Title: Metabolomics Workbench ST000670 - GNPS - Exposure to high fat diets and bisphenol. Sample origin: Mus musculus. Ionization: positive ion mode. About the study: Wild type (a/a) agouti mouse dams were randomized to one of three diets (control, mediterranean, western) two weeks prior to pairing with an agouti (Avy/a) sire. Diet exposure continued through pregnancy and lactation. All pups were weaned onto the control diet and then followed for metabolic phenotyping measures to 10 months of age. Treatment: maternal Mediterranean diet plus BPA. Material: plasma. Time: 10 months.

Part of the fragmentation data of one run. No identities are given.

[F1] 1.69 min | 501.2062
124.999 (12), 184.073 (100), 258.112 (2), 313.274 (13), 419.255 (4), 478.331 (21), 496.339 (32)

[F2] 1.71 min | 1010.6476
104.107 (2), 496.337 (3), 510.353 (3), 528.320 (21), 528.821 (3), 534.297 (4), 547.335 (9), 746.562 (52), 762.982 (3), 926.523 (4), 927.515 (2), 991.671 (12), 992.665 (3), 1010.647 (100)

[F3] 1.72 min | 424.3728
89.060 (12), 133.085 (22), 151.095 (3), 177.111 (6), 195.121 (3), 239.148 (100), 407.336 (36)

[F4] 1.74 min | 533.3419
104.108 (1), 133.085 (1), 146.982 (1), 177.112 (2), 184.072 (2), 283.174 (16), 339.287 (1), 451.361 (7), 468.388 (23), 485.262 (2), 504.344 (1), 522.354 (9), 531.635 (1), 533.344 (100)

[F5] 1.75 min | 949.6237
427.359 (3), 478.327 (3), 496.338 (100), 533.343 (15), 949.622 (32)

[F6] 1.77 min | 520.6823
104.107 (19), 124.999 (5), 184.073 (100), 459.249 (9), 460.252 (11), 461.252 (41), 478.326 (5), 485.266 (7), 489.317 (83), 496.339 (24), 497.341 (5), 502.330 (23), 504.344 (8), 518.320 (20)

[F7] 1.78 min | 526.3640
184.072 (19), 185.076 (5), 186.077 (9), 327.200 (4), 459.248 (4), 461.251 (9), 496.336 (4), 502.330 (5), 508.358 (6), 518.320 (5), 520.336 (69), 521.338 (5), 522.354 (6), 526.367 (100)

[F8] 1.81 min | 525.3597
104.107 (3), 125.000 (3), 184.073 (56), 185.076 (6), 186.077 (6), 187.080 (2), 492.345 (4), 507.354 (5), 510.354 (47), 525.363 (100)

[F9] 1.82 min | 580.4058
184.072 (14), 504.344 (5), 522.355 (100), 572.370 (13), 580.406 (7)

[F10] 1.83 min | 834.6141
133.085 (4), 177.110 (4), 503.304 (21), 635.386 (7), 685.514 (4), 702.535 (100), 834.614 (71)

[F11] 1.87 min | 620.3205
146.982 (4), 184.072 (8), 339.289 (13), 441.237 (4), 485.263 (100), 504.275 (3), 544.337 (32), 560.305 (5), 620.323 (42)

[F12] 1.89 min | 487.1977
157.062 (1), 219.054 (16), 275.136 (1), 297.354 (1), 298.273 (16), 353.125 (11), 383.191 (1), 426.269 (1), 428.272 (1), 487.200 (100)

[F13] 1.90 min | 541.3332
104.107 (16), 184.073 (20), 219.054 (8), 219.173 (16), 339.288 (5), 353.128 (9), 475.210 (11), 483.361 (9), 487.200 (100), 487.357 (12), 496.342 (5), 504.277 (5), 504.342 (26), 523.362 (10)

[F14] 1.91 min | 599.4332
184.073 (10), 319.194 (29), 337.204 (100), 355.216 (5), 379.251 (3), 489.238 (8), 526.293 (2), 530.363 (4), 541.329 (3), 548.311 (21), 548.370 (49), 599.432 (64)

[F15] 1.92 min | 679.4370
133.085 (2), 177.111 (2), 327.200 (1), 371.226 (1), 415.253 (12), 597.458 (1), 614.179 (1), 614.480 (32), 618.176 (1), 619.183 (4), 677.265 (1), 679.438 (100)

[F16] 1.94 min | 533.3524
104.107 (7), 146.981 (6), 184.073 (8), 327.290 (2), 328.292 (8), 473.262 (16), 474.267 (100), 505.348 (5), 523.358 (37)

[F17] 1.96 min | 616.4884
133.085 (8), 177.112 (6), 371.226 (14), 415.253 (5), 416.256 (15), 417.258 (19), 498.148 (7), 511.278 (3), 557.162 (42), 558.166 (3), 570.351 (3), 570.455 (29), 599.461 (4), 616.488 (100)

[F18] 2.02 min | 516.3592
104.107 (4), 184.073 (10), 185.076 (6), 186.077 (6), 187.080 (2), 329.304 (2), 457.153 (10), 457.291 (21), 492.351 (2), 494.351 (6), 495.349 (7), 512.360 (53), 513.364 (100), 516.362 (61)

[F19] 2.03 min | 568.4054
104.106 (2), 184.072 (12), 327.288 (5), 473.263 (37), 492.343 (5), 510.354 (100), 532.336 (22), 532.385 (4), 568.405 (9)

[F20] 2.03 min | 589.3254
59.063 (5), 184.072 (16), 473.261 (7), 492.342 (9), 510.353 (100), 532.335 (6), 568.335 (2), 568.407 (6), 589.325 (31)

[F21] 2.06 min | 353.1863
55.056 (2), 57.071 (1), 83.049 (10), 147.080 (1), 147.116 (5), 159.020 (4), 211.052 (2), 215.082 (1), 297.127 (2), 318.288 (2), 319.300 (2), 336.297 (11), 336.323 (5), 353.187 (100)

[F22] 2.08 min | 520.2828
104.107 (2), 184.072 (14), 313.118 (10), 369.183 (2), 447.192 (16), 461.251 (3), 487.359 (100), 502.329 (5), 503.254 (37), 520.282 (5)

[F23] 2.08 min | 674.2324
143.117 (3), 184.072 (12), 283.111 (3), 313.117 (10), 447.189 (13), 461.245 (2), 487.358 (6), 503.254 (29), 520.337 (51), 557.159 (3), 614.180 (100), 614.324 (10), 616.174 (51), 674.224 (11)

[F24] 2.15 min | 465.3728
133.085 (11), 151.096 (3), 177.111 (9), 195.122 (8), 239.148 (100), 240.759 (2), 345.209 (5), 363.219 (5), 421.350 (42), 438.377 (71)

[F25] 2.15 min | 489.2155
147.019 (12), 165.030 (5), 175.015 (3), 177.112 (2), 241.062 (3), 283.174 (22), 321.028 (40), 377.090 (100), 433.153 (51), 465.378 (7), 482.356 (3), 482.403 (33), 489.215 (55)

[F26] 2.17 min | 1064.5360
263.127 (3), 307.117 (2), 397.199 (8), 411.181 (4), 531.273 (100), 532.335 (7), 533.339 (10), 534.295 (5), 534.342 (5), 548.299 (19), 576.330 (53), 1036.505 (20)

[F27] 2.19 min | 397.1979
119.085 (22), 133.086 (8), 177.111 (6), 195.122 (100), 263.127 (5), 314.207 (11), 331.218 (7), 332.220 (9), 352.322 (4), 377.106 (4), 377.264 (5), 377.325 (67), 394.350 (47), 397.198 (14)

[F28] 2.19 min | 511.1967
184.072 (5), 185.075 (1), 443.333 (55), 455.135 (28), 473.143 (1), 493.345 (3), 511.197 (100)

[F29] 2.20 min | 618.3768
88.112 (19), 531.270 (2), 553.253 (18), 589.325 (100), 618.377 (56)

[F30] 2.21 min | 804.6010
133.086 (4), 177.113 (3), 503.304 (17), 546.352 (4), 547.353 (3), 548.359 (2), 591.359 (9), 699.521 (2), 716.550 (93), 804.600 (100)

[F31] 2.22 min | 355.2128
95.085 (4), 147.122 (3), 161.130 (4), 245.225 (14), 263.235 (18), 295.191 (13), 312.206 (5), 313.204 (81), 327.221 (4), 331.215 (100), 337.273 (19), 345.228 (4), 349.220 (5), 355.213 (8)

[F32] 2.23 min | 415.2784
313.203 (11), 331.214 (15), 373.225 (2), 399.307 (100), 415.281 (29)

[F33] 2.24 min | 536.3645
104.107 (3), 124.999 (3), 184.073 (76), 185.076 (30), 186.077 (20), 453.115 (2), 508.365 (9), 509.184 (8), 525.374 (3), 526.375 (100), 536.368 (51)

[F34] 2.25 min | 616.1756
503.252 (3), 557.161 (10), 562.324 (9), 569.228 (32), 569.350 (1), 614.209 (1), 616.175 (100)

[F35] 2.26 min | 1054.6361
184.072 (7), 524.370 (100), 547.331 (3), 616.175 (9), 760.576 (19), 1054.632 (17)

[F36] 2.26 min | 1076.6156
487.279 (5), 524.369 (10), 546.352 (100), 1076.620 (37)

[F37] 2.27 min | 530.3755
86.096 (1), 104.108 (1), 119.085 (1), 131.007 (1), 151.096 (6), 274.275 (4), 285.276 (1), 333.301 (4), 341.304 (14), 347.311 (4), 350.328 (3), 427.281 (1), 471.305 (26), 530.377 (100)

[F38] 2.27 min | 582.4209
184.073 (41), 341.304 (9), 347.313 (2), 471.302 (18), 506.355 (3), 524.371 (100), 530.377 (45), 582.422 (11)

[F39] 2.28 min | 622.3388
104.108 (2), 184.073 (26), 341.308 (2), 465.233 (2), 471.303 (3), 477.229 (4), 503.243 (3), 506.289 (7), 506.361 (2), 524.370 (56), 530.377 (10), 562.320 (7), 582.422 (6), 622.338 (100)

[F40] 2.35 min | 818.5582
133.086 (2), 177.113 (2), 283.174 (1), 327.202 (1), 371.227 (19), 503.237 (2), 506.293 (3), 524.369 (4), 526.373 (4), 546.350 (2), 562.319 (4), 567.444 (2), 584.471 (51), 818.555 (100)

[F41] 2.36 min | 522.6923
104.106 (13), 124.999 (5), 184.072 (100), 258.110 (3), 504.343 (24), 506.362 (10), 520.702 (5)

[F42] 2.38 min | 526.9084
86.097 (4), 104.107 (18), 105.111 (5), 125.000 (11), 184.073 (100), 185.076 (33), 186.077 (25), 341.304 (6), 343.310 (4), 506.360 (8), 508.365 (34), 509.368 (9), 524.369 (6), 524.698 (3)

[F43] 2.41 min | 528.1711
104.107 (3), 124.999 (12), 184.073 (100), 185.075 (24), 186.077 (12), 187.081 (4), 341.304 (5), 342.308 (7), 448.288 (3), 506.358 (8), 507.362 (19), 510.368 (8), 524.369 (11), 525.372 (32)

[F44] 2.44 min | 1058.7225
487.279 (3), 524.369 (22), 525.374 (2), 543.344 (13), 543.845 (3), 545.400 (6), 546.352 (13), 1047.733 (100), 1048.736 (18), 1058.722 (24)

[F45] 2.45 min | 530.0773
125.000 (5), 184.072 (69), 185.076 (34), 186.076 (24), 342.309 (3), 343.308 (5), 449.292 (3), 471.301 (5), 508.365 (29), 526.374 (100)

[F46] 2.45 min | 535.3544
104.107 (7), 184.072 (23), 185.077 (3), 341.302 (6), 471.307 (9), 487.278 (31), 488.282 (3), 506.356 (21), 508.328 (4), 508.364 (14), 524.368 (100), 525.376 (6), 526.374 (41), 530.378 (17)

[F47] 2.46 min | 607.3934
184.072 (3), 524.372 (16), 561.372 (100), 607.402 (14)

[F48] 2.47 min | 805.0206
104.107 (6), 506.361 (5), 513.808 (1), 524.369 (5), 535.354 (9), 535.855 (2), 538.385 (1), 543.341 (7), 543.843 (1), 561.377 (3), 562.321 (2), 607.366 (1), 607.400 (3), 805.024 (100)

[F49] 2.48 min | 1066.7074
184.073 (3), 506.359 (8), 524.368 (52), 538.384 (3), 627.468 (4), 1047.731 (100), 1048.729 (3), 1066.708 (71)

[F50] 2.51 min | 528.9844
133.086 (4), 177.112 (6), 184.073 (10), 186.076 (3), 239.147 (3), 283.174 (55), 470.302 (4), 478.326 (3), 479.390 (24), 496.337 (24), 496.418 (100)

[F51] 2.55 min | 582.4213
184.072 (11), 341.305 (2), 487.278 (11), 506.358 (6), 524.370 (100), 546.351 (5), 582.423 (8)

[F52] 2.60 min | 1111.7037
337.022 (14), 393.085 (17), 469.115 (12), 525.179 (49), 546.351 (43), 581.241 (100), 637.304 (36), 1111.703 (9)

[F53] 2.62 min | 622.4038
104.106 (2), 165.090 (4), 184.073 (28), 337.024 (7), 393.085 (7), 429.371 (2), 469.115 (6), 477.229 (4), 506.290 (3), 525.179 (18), 562.314 (6), 581.241 (100), 622.406 (78)

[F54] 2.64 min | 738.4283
101.107 (3), 102.092 (9), 102.128 (61), 525.179 (6), 581.240 (35), 637.302 (100), 638.306 (2), 659.284 (5), 695.356 (90), 735.275 (3)

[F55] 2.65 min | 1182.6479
487.279 (3), 546.352 (100), 637.303 (5), 738.411 (12), 1182.648 (61)

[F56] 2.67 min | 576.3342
119.085 (18), 133.064 (5), 263.127 (11), 307.116 (3), 397.198 (10), 411.180 (6), 531.273 (100), 576.327 (21)

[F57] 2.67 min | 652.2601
119.084 (4), 184.073 (10), 237.165 (2), 263.127 (8), 307.118 (3), 397.199 (11), 411.179 (4), 531.273 (100), 576.332 (27), 576.423 (2), 635.285 (8)

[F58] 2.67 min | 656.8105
525.177 (2), 526.179 (4), 527.183 (7), 531.270 (3), 581.240 (9), 582.243 (9), 583.247 (33), 584.247 (6), 637.302 (33), 638.305 (6), 639.309 (100), 640.312 (24), 654.329 (5)

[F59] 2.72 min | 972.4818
581.241 (12), 637.302 (100), 638.308 (11), 654.330 (28), 655.333 (3), 972.480 (19)

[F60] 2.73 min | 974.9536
581.240 (15), 582.242 (3), 637.303 (100), 638.306 (16), 639.309 (7), 640.311 (3), 654.329 (16), 655.331 (3), 659.285 (55), 660.288 (5), 972.479 (16), 972.981 (6), 974.958 (28)

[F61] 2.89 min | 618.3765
88.076 (2), 88.112 (23), 119.086 (2), 184.072 (18), 520.374 (9), 531.272 (11), 538.382 (100), 559.166 (4), 618.374 (47)

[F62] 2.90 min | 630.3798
100.112 (12), 119.084 (13), 133.063 (4), 235.146 (3), 263.126 (5), 307.116 (3), 397.200 (8), 411.180 (3), 531.271 (59), 538.380 (4), 559.164 (7), 618.178 (42), 618.375 (62), 630.376 (100)

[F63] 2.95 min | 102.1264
60.047 (75), 60.083 (17), 102.128 (100)

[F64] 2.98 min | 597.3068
59.062 (16), 159.080 (6), 231.076 (4), 455.133 (10), 473.147 (2), 483.190 (8), 537.281 (4), 539.256 (59), 539.392 (3), 556.272 (3), 584.204 (6), 584.313 (45), 584.426 (5), 597.305 (100)

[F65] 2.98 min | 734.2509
184.075 (3), 455.132 (4), 539.254 (11), 539.410 (4), 584.305 (6), 584.328 (3), 597.306 (60), 597.398 (3), 597.444 (7), 616.174 (100), 656.165 (8), 674.226 (18), 676.235 (6), 734.247 (11)

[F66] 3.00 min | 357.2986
88.109 (11), 121.103 (16), 135.118 (29), 247.241 (45), 256.138 (13), 265.249 (46), 270.974 (13), 287.009 (23), 298.286 (10), 314.970 (11), 333.168 (15), 339.286 (100), 340.373 (11), 341.088 (44)

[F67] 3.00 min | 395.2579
88.108 (6), 127.085 (6), 196.131 (7), 265.250 (12), 266.182 (6), 292.978 (6), 298.276 (6), 339.218 (16), 357.197 (5), 357.230 (11), 357.248 (14), 357.277 (6), 357.297 (5), 395.258 (100)

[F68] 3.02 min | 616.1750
263.127 (1), 397.200 (2), 411.177 (1), 498.151 (1), 531.274 (18), 557.161 (12), 614.207 (1), 616.174 (100)

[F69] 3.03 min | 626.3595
88.112 (4), 498.148 (2), 557.161 (18), 616.173 (100), 626.356 (24)

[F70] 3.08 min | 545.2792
119.085 (11), 133.064 (4), 183.041 (4), 229.002 (7), 263.126 (10), 307.116 (4), 379.104 (3), 397.201 (9), 411.181 (7), 435.169 (23), 531.271 (100), 545.277 (9)

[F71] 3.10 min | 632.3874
88.112 (3), 102.129 (6), 223.061 (2), 285.010 (3), 299.063 (3), 355.067 (10), 371.100 (12), 435.170 (5), 533.276 (3), 545.273 (3), 553.252 (12), 554.256 (100), 554.411 (4), 616.169 (3)

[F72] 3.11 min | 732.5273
177.090 (18), 337.024 (3), 393.081 (4), 525.180 (10), 547.319 (4), 581.239 (48), 614.171 (4), 632.381 (2), 637.300 (86), 654.331 (20), 654.378 (3), 672.225 (3), 732.522 (100)

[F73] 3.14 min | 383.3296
323.224 (15), 341.236 (100), 355.254 (2), 359.246 (69), 383.330 (79)

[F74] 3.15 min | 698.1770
165.091 (26), 429.368 (2), 431.387 (100), 521.134 (6), 565.322 (3), 579.144 (2), 594.170 (7), 607.423 (14), 624.402 (4), 624.446 (62), 626.156 (4), 638.311 (4), 656.169 (61), 698.180 (31)

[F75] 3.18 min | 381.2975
341.236 (3), 359.263 (2), 367.280 (94), 369.204 (4), 369.287 (100), 381.296 (55)

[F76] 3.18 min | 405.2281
137.130 (4), 323.223 (4), 341.234 (56), 345.216 (12), 359.245 (39), 364.255 (9), 367.279 (100), 369.286 (95), 377.252 (5), 381.241 (14), 381.296 (99), 381.329 (16), 383.284 (3), 405.230 (36)

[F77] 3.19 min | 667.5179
309.212 (3), 323.223 (2), 327.220 (11), 341.236 (13), 345.230 (9), 359.246 (9), 369.334 (2), 383.244 (4), 443.266 (2), 515.310 (12), 574.381 (27), 607.496 (12), 625.508 (2), 667.517 (100)

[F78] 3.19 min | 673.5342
327.219 (14), 329.242 (100), 341.235 (9), 345.230 (14), 359.245 (7), 367.282 (17), 383.250 (3), 389.262 (5), 515.310 (3), 574.380 (7), 607.496 (6), 614.179 (3), 667.515 (76), 673.534 (58)

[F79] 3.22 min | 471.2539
301.139 (2), 315.227 (3), 361.281 (2), 367.281 (23), 389.261 (7), 391.277 (3), 413.265 (33), 413.328 (2), 449.179 (1), 449.251 (3), 449.291 (5), 449.332 (2), 449.395 (5), 471.254 (100)

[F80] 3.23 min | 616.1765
219.173 (4), 384.183 (2), 557.160 (10), 597.403 (3), 602.354 (73), 616.175 (100)

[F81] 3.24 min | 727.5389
327.219 (6), 341.237 (4), 345.230 (5), 359.246 (2), 383.249 (5), 443.266 (19), 607.495 (7), 616.176 (7), 667.517 (94), 685.524 (2), 719.559 (100), 727.537 (9)

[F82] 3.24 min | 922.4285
327.220 (14), 341.236 (6), 345.230 (14), 359.247 (5), 383.248 (6), 401.256 (4), 443.266 (17), 607.493 (5), 638.160 (3), 656.168 (61), 667.516 (100), 685.528 (5), 719.557 (34), 922.427 (93)

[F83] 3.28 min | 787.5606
184.072 (5), 327.219 (9), 345.230 (9), 383.244 (5), 401.256 (6), 443.265 (71), 461.278 (3), 635.491 (6), 653.497 (8), 667.514 (17), 727.452 (3), 727.537 (35), 763.512 (8), 787.556 (100)

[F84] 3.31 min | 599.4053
219.174 (80), 220.177 (90), 221.181 (34), 356.291 (8), 526.315 (2), 582.381 (11), 599.406 (100)

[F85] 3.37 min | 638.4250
59.061 (19), 165.028 (5), 166.031 (3), 184.071 (3), 353.187 (8), 354.189 (9), 526.225 (6), 578.191 (2), 581.231 (3), 582.277 (34), 621.309 (2), 625.314 (2), 625.430 (100), 638.427 (74)

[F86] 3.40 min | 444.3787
59.062 (68), 184.072 (4), 245.174 (3), 342.236 (5), 360.249 (6), 399.248 (5), 427.311 (13), 427.374 (3), 431.172 (6), 431.243 (15), 431.321 (5), 431.346 (4), 431.385 (25), 444.377 (100)

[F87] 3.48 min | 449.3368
58.889 (5), 59.062 (100), 149.023 (53), 167.032 (9), 191.068 (3), 261.147 (3), 279.157 (19), 279.174 (5), 391.284 (54), 407.325 (2), 413.263 (18), 425.321 (49), 436.340 (71), 449.334 (45)

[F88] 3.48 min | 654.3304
353.186 (2), 578.416 (12), 581.241 (3), 581.275 (2), 637.309 (100), 654.329 (22)

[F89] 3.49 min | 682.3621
353.183 (2), 525.206 (5), 581.248 (3), 581.279 (6), 637.303 (100), 654.327 (9), 654.364 (4), 659.287 (30), 659.323 (14), 677.293 (3), 682.361 (79)

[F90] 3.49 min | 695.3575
59.062 (15), 353.184 (4), 580.536 (8), 581.276 (10), 637.303 (54), 637.341 (45), 654.325 (5), 654.371 (6), 659.293 (33), 665.338 (5), 665.384 (5), 682.360 (100), 682.447 (4), 695.353 (93)

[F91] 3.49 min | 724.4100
88.112 (16), 353.187 (3), 580.535 (6), 581.267 (3), 637.301 (13), 637.329 (22), 659.280 (7), 659.310 (12), 665.347 (3), 682.359 (52), 682.472 (3), 695.360 (100), 695.563 (7)
